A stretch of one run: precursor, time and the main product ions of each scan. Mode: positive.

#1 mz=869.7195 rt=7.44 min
Mass	184.0742	811.5780	811.6642	869.7095
rel_int	183	25	1000	138

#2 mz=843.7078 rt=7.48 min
Mass	184.0735	785.5768	785.6513	843.6995
rel_int	192	28	1000	163

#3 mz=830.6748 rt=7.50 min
Mass	184.0734	772.6180
rel_int	129	1000

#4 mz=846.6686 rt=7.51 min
Mass	184.0733	788.6129	846.6647
rel_int	112	1000	167

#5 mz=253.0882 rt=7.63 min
Mass	59.0635	88.9375	114.9529	116.9688	134.9794	152.9887	195.0366	253.0898
rel_int	425	24	24	634	56	24	1000	116

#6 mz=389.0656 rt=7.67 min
Mass	116.9685	134.9787	152.9888	195.0363	329.0090	371.0553	389.0641
rel_int	268	35	18	1000	19	194	67

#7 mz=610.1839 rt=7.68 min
Mass	73.0479	147.0650	221.0846	263.2390	266.9992	281.0501	285.0111	311.2580	313.2724	326.9712	337.2746	339.2906	355.0700	371.1018	400.9857	415.0371	489.0520	575.5008	577.1285	593.5175	610.1815
rel_int	10	15	77	21	62	91	12	44	300	18	240	59	466	17	52	51	17	831	23	35	1000

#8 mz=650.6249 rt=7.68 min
Mass	59.0632	184.0707	262.2497	353.2641	379.2889	435.3319	463.3731	551.5468	632.5981	632.6265	633.5284
rel_int	1000	100	168	448	250	229	132	43	231	92	92

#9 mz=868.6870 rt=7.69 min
Mass	184.0737	810.6011
rel_int	107	1000

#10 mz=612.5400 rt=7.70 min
Mass	73.0488	149.0566	221.0849	263.2315	267.0054	267.9979	268.9954	283.0538	312.2637	313.2778	314.2818	315.2819	328.9574	337.2783	338.2787	339.2809	341.2977	355.0753	356.0725	357.0692	400.9911	402.9777	417.0358	575.5180	576.5177	577.5110	595.5211
rel_int	11	14	30	14	28	22	21	53	40	81	96	72	14	79	94	92	28	91	72	168	28	22	23	45	31	1000	24

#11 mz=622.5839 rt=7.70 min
Mass	59.0639	133.0987	139.1472	264.2728	325.2632	327.3012	337.2780	371.0531	587.4955	604.6017	605.5187	622.5914
rel_int	261	22	11	137	34	51	17	36	319	173	46	1000

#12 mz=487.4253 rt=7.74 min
Mass	146.8734	148.8923	149.0973	163.1083	165.0894	166.0938	175.1080	189.1388	191.1086	205.1228	219.1391	232.9753	232.9922	303.2293	324.8979	427.0105	427.0465	429.3719	445.0129	445.0280	487.4315
rel_int	29	13	13	20	139	41	28	29	22	54	36	73	16	28	164	500	33	1000	23	90	12

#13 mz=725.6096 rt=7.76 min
Mass	59.0623	59.0684	497.2599	542.4788	666.4722	667.4673
rel_int	747	112	432	339	1000	125

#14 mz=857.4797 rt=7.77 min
Mass	184.0737	798.6322	799.6622	857.4904
rel_int	167	20	1000	10

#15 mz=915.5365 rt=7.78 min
Mass	59.0639	184.0720	195.0357	253.0884	721.5048	721.5959	787.6646	799.6285	813.7040	818.6352	833.6279	835.6687	836.6614	856.5601	857.4621	857.5125	857.6290	857.6431	857.6572	857.7109	912.6652	915.5358
rel_int	57	16	139	288	1000	16	29	17	12	29	12	29	81	18	82	36	20	40	12	24	25	29

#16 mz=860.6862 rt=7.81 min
Mass	184.0737	750.5895	776.6042	801.1055	801.6558	801.6784	802.6293	809.6553	830.6393	835.6597
rel_int	101	13	13	23	12	13	1000	44	61	36

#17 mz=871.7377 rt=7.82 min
Mass	184.0736	795.6733	813.6813	871.7352
rel_int	180	14	1000	131

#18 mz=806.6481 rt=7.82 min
Mass	184.0728	386.2715	586.5822	604.6010	623.4908	665.5815	747.4996	748.6189	766.5377	777.1102	806.6409
rel_int	169	17	11	35	16	82	15	1000	13	36	613

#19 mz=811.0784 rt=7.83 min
Mass	184.0723	586.5884	626.5631	626.5872	627.5858	628.5300	628.5940	652.5901	750.5801	751.5751	751.7028	752.5465	752.5766	752.6363	786.5887	787.6603
rel_int	267	26	33	168	487	19	28	25	122	1000	27	18	62	28	18	54

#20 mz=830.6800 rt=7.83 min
Mass	184.0745	385.2740	446.3378	668.6302	689.5940	770.6075	771.4813	772.6131
rel_int	138	27	17	13	21	17	14	1000

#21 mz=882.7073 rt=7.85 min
Mass	184.0731	823.6298	824.6484	830.6429	882.7022
rel_int	103	12	1000	11	151

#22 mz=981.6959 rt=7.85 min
Mass	184.0735	787.6661	981.6921
rel_int	139	1000	220

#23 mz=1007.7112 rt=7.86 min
Mass	184.0732	813.6832	1007.7100
rel_int	123	1000	196

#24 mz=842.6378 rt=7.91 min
Mass	59.0629	184.0732	185.0771	264.2693	604.6026	766.6534	783.5745	784.5836
rel_int	23	150	13	13	42	87	18	1000

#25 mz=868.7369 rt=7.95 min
Mass	59.0632	184.0732	264.2661	612.6128	630.6166	792.6666	810.5974	868.7305
rel_int	22	109	21	15	51	91	1000	800

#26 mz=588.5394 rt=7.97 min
Mass	313.2741	314.2774	315.2801	551.4990	552.5096	553.5087	571.5201	588.5453
rel_int	78	147	106	29	27	1000	34	104

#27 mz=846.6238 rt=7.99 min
Mass	184.0731	185.0759	661.6126	663.5676	787.5563	787.6609	788.6635	846.6322
rel_int	195	20	11	34	206	55	1000	943

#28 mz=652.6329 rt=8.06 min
Mass	59.0626	353.2704	355.2854	379.2792	381.3000	407.3068	409.3459	435.3520	463.3797	465.3949	491.4060	491.4283	519.4407	547.4734	575.4988	575.5244	576.5678	576.5870	594.5860	617.5371	634.6095	635.5259	652.6301
rel_int	126	33	81	25	7	7	17	21	43	24	34	9	10	14	13	14	35	6	12	17	48	6	1000

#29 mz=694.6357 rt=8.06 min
Mass	83.0868	100.1132	253.2525	321.2097	322.2142	407.2517	577.5686	579.5314	634.4785	677.5191	694.6313
rel_int	13	172	10	26	26	21	13	1000	71	14	446

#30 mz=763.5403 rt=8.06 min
Mass	116.9670	184.0726	185.0781	195.0367	617.5028	761.1556	763.5426
rel_int	60	885	109	1000	63	40	224

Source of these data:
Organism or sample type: Homo sapiens
Sample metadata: method: positive mode QTOF; clinical group: bipolar disorder (type I); material: fasted plasma
Data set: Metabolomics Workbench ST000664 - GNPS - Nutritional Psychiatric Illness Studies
